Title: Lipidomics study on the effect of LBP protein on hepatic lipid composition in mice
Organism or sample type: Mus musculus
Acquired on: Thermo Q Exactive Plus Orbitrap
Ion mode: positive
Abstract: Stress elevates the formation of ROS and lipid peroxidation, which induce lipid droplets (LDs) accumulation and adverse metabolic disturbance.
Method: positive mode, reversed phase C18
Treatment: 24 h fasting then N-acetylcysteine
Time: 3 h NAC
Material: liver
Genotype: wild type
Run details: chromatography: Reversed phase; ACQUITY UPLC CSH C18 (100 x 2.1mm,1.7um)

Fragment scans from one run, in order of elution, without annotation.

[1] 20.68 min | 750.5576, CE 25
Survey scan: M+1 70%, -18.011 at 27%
88.112 1.000, 95.086 0.030, 102.128 0.035, 184.073 0.081
226.947 0.036, 453.355 0.066, 477.358 0.078, 575.503 0.067

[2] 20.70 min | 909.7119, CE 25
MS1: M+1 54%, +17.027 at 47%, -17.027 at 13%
81.070 0.419, 83.086 0.295, 87.997 0.296, 95.086 0.449
101.077 0.317, 101.085 0.400, 110.951 0.342, 226.952 0.500
283.019 1.000, 301.234 0.777, 333.203 0.682, 372.800 0.405
605.544 0.473, 627.445 0.358, 653.473 0.656, 667.533 0.322
823.527 0.306

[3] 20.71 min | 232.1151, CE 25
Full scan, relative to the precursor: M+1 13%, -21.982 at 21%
232.060 0.020, 232.115 1.000, 232.170 0.015

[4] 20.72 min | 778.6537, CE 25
89.060 0.311, 95.086 0.282, 109.101 0.355, 110.944 0.381
139.870 0.266, 158.087 0.271, 184.073 0.643, 226.824 1.000
276.332 0.299, 301.233 0.665, 479.370 0.425, 505.387 0.282
603.530 0.299, 620.562 0.371, 637.502 0.342, 643.124 0.302
649.095 0.292

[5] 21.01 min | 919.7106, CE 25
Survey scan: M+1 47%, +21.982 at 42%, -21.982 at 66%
81.071 0.045, 89.108 0.019, 95.086 0.034, 107.086 0.017
109.101 0.022, 123.117 0.021, 184.073 0.049, 226.952 0.021
229.920 0.020, 301.212 0.061, 573.489 0.027, 574.494 0.036
577.513 0.019, 600.502 0.026, 618.526 0.019, 637.468 0.044
639.500 0.026, 919.721 1.000

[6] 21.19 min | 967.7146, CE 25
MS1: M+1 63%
88.112 0.138, 89.108 0.115, 172.804 0.081, 301.214 0.073
822.768 0.071, 967.714 1.000

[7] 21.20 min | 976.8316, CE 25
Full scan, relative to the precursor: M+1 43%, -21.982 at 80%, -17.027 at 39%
81.070 0.503, 88.112 1.000, 102.128 0.733, 184.072 0.586
230.981 0.587, 231.005 0.623, 544.054 0.556, 708.453 0.601

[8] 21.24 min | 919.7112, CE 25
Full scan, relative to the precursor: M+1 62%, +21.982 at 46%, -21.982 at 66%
79.054 0.022, 81.070 0.024, 95.085 0.036, 121.102 0.031
173.946 0.026, 184.073 0.031, 301.216 0.073, 319.224 0.028
573.496 0.036, 574.495 0.032, 646.884 0.026, 919.720 1.000

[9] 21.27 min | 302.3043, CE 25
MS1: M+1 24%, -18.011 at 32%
146.970 0.033, 302.304 1.000

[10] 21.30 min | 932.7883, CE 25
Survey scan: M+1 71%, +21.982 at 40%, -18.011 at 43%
81.070 0.394, 88.113 0.538, 95.086 0.513, 102.128 0.964
293.210 0.900, 301.207 0.673, 301.240 0.703, 575.490 0.469
577.521 0.528, 627.535 1.000

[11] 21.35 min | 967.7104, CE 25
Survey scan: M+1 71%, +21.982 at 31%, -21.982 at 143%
88.112 0.174, 89.108 0.245, 110.941 0.167, 120.092 0.116
144.902 0.139, 226.919 0.282, 301.216 0.199, 314.223 0.132
873.841 0.144, 967.714 1.000

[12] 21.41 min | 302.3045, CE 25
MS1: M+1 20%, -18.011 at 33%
168.817 0.033, 302.304 1.000

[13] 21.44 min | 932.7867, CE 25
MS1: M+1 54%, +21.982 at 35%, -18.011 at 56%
81.070 0.358, 102.128 0.568, 237.286 0.384, 293.210 0.748
294.215 0.365, 301.225 1.000, 341.306 0.360, 403.379 0.353
627.527 0.737, 631.488 0.640

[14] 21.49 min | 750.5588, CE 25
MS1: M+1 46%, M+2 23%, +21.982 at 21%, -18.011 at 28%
88.112 1.000, 184.073 0.149, 301.224 0.245, 453.357 0.130
477.351 0.090, 575.500 0.093, 747.105 0.074

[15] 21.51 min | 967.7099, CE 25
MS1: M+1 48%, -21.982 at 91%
88.112 0.210, 89.108 0.152, 104.084 0.188, 301.209 0.231
301.243 0.316, 545.909 0.196, 687.788 0.176, 748.845 0.167
967.719 1.000

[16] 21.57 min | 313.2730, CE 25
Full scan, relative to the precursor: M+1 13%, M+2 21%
81.070 0.125, 83.086 0.092, 85.102 0.111, 91.055 0.055
95.086 0.183, 109.101 0.114, 123.117 0.100, 180.142 0.068
271.226 0.144, 301.238 0.145, 313.272 1.000

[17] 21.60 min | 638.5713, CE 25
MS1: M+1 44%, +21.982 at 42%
144.917 0.191, 184.073 0.356, 274.770 0.167, 301.241 0.358
337.273 0.453, 339.288 0.331, 341.305 0.762, 603.436 0.179
603.529 1.000

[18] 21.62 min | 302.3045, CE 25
110.943 0.032, 197.231 0.032, 197.801 0.030, 241.284 0.040
302.304 1.000

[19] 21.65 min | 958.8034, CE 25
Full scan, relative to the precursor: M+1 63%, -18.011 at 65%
102.128 1.000, 301.226 0.119, 629.087 0.106, 923.879 0.097

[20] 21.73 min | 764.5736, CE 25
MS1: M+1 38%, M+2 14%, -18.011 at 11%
79.055 0.037, 102.128 1.000, 109.101 0.038, 142.938 0.034
156.100 0.033, 190.844 0.033, 301.205 0.060, 301.240 0.072
313.273 0.041, 467.372 0.032, 491.373 0.071, 575.496 0.053
623.503 0.494

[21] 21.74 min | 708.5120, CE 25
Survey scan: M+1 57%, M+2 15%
198.070 0.074, 228.946 0.083, 237.224 0.063, 301.218 0.082
495.266 0.862, 551.327 0.923, 607.389 1.000, 663.453 0.705

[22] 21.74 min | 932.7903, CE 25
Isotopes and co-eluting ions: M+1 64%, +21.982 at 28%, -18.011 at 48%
81.070 0.514, 102.128 1.000, 118.012 0.464, 121.102 0.536
187.940 0.502, 205.190 0.506, 225.771 0.543, 228.080 0.682
415.279 0.542, 447.240 0.499, 647.204 0.523

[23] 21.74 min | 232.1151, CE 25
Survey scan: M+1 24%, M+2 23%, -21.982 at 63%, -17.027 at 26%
103.969 0.023, 133.843 0.019, 232.115 1.000

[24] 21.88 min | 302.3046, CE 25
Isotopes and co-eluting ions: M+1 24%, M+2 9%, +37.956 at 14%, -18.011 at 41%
129.049 0.027, 230.892 0.041, 272.324 0.028, 302.304 1.000

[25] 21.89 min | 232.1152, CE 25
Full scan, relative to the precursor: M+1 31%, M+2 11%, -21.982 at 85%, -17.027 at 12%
168.051 0.029, 173.080 0.027, 224.880 0.021, 232.115 1.000

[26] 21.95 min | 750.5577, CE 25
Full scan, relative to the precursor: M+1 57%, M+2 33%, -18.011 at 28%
88.112 1.000, 99.005 0.069, 110.943 0.086, 510.155 0.077

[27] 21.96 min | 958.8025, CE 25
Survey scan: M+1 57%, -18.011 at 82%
102.128 1.000, 110.929 0.227, 202.080 0.225, 550.622 0.205

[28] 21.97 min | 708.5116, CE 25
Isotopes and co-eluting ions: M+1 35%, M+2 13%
101.908 0.062, 110.938 0.086, 184.074 0.067, 187.181 0.062
260.988 0.066, 301.230 0.202, 439.202 0.088, 495.265 1.000
538.370 0.074, 551.327 0.940, 582.258 0.058, 607.392 0.803
663.453 0.548

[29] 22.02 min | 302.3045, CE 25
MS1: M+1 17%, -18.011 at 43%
109.101 0.036, 194.019 0.029, 302.304 1.000

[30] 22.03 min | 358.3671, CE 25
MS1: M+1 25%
106.876 0.041, 110.940 0.052, 301.214 0.110, 301.251 0.047
358.367 1.000

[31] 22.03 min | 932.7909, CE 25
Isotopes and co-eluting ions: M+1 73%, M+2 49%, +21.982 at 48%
102.127 1.000, 292.256 0.619, 650.551 0.730

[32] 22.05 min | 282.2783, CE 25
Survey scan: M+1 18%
83.086 0.097, 85.102 0.060, 95.086 0.112, 97.065 0.049
97.101 0.138, 100.076 0.048, 111.117 0.068, 114.092 0.051
121.101 0.057, 128.107 0.055, 135.117 0.097, 149.133 0.072
163.147 0.047, 168.060 0.054, 222.121 0.049, 247.241 0.141
265.252 0.159, 282.278 1.000

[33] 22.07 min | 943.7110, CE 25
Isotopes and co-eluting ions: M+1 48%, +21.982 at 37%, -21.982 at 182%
88.113 0.859, 89.108 0.702, 301.206 0.432, 301.241 1.000
301.282 0.400

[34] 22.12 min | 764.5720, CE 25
95.086 0.037, 102.128 1.000, 133.829 0.039, 301.224 0.043
491.366 0.045, 575.504 0.053, 623.501 0.307, 717.877 0.037

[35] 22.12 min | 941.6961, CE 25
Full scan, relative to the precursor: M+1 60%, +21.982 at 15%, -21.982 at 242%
81.867 0.178, 301.235 0.367, 646.990 0.184, 765.271 0.203
941.698 1.000

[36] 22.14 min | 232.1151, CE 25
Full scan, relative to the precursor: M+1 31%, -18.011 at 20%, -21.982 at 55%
232.060 0.043, 232.090 0.044, 232.115 1.000, 232.141 0.037
232.170 0.083

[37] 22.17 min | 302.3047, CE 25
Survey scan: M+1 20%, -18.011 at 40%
77.058 0.024, 129.119 0.024, 180.064 0.030, 302.304 1.000

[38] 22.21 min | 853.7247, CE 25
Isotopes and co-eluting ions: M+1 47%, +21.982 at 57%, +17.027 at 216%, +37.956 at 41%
94.856 0.038, 95.086 0.040, 146.943 0.034, 168.038 0.041
184.073 0.066, 218.013 0.034, 226.865 0.090, 237.238 0.042
249.851 0.033, 301.220 0.061, 575.498 0.058, 586.411 0.035
597.486 0.103, 853.723 1.000

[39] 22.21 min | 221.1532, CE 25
90.977 1.000, 161.132 0.121, 175.075 0.060, 179.105 0.056
221.153 0.479

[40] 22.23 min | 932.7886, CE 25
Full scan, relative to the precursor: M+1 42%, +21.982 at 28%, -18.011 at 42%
102.127 0.621, 237.747 0.463, 301.211 0.776, 301.250 1.000
308.305 0.446, 595.710 0.448, 676.509 0.464

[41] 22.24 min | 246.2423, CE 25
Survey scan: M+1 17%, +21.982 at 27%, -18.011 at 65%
246.114 0.039, 246.150 0.082, 246.184 0.072, 246.242 1.000

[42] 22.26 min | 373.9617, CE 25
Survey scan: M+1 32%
308.898 1.000, 326.909 0.175, 331.915 0.216

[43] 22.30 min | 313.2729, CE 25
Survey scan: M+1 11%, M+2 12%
81.070 0.072, 85.101 0.128, 95.086 0.150, 109.102 0.112
123.117 0.057, 157.168 0.056, 217.195 0.077, 224.162 0.058
233.829 0.057, 235.207 0.093, 271.226 0.133, 295.223 0.062
301.225 0.080, 313.273 1.000

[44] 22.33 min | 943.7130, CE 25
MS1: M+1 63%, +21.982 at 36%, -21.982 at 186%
89.107 0.217, 202.202 0.159, 234.106 0.165, 326.192 0.178
591.471 0.195, 703.724 0.176, 750.886 0.233, 864.383 0.193
943.723 1.000

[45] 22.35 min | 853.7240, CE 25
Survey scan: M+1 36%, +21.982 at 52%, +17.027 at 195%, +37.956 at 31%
95.086 0.035, 151.136 0.042, 184.073 0.283, 187.877 0.033
551.504 0.062, 579.525 0.041, 597.486 0.065, 853.725 1.000

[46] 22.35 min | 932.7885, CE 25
102.128 1.000, 110.941 0.859, 191.019 0.713, 256.928 0.719
293.208 0.979, 585.667 0.762, 649.251 0.803, 652.460 0.989

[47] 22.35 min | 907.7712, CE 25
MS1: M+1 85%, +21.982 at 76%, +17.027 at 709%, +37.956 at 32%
157.977 0.039, 336.096 0.044, 395.397 0.046, 435.855 0.039
603.535 0.051, 625.510 0.054, 907.763 1.000

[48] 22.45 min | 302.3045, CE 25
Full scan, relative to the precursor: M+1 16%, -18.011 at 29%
110.151 0.028, 143.059 0.026, 144.904 0.025, 287.875 0.027
302.304 1.000

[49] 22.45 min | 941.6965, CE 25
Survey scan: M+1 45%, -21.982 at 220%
78.055 0.169, 244.808 0.180, 273.211 0.183, 301.221 0.202
438.956 0.188, 607.060 0.179, 941.707 1.000

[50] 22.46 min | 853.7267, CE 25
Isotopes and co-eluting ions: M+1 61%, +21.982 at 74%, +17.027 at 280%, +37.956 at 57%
76.922 0.038, 94.855 0.065, 95.085 0.049, 110.943 0.034
184.073 0.054, 301.225 0.096, 575.502 0.058, 597.480 0.105
853.724 1.000

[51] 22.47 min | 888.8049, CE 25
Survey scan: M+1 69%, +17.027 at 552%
81.070 0.490, 95.086 0.537, 109.101 0.370, 301.210 0.608
301.244 0.651, 330.780 0.334, 420.435 0.357, 536.376 0.304
575.497 0.326, 589.515 0.807, 591.528 1.000, 601.513 0.706
615.494 0.312, 775.537 0.344
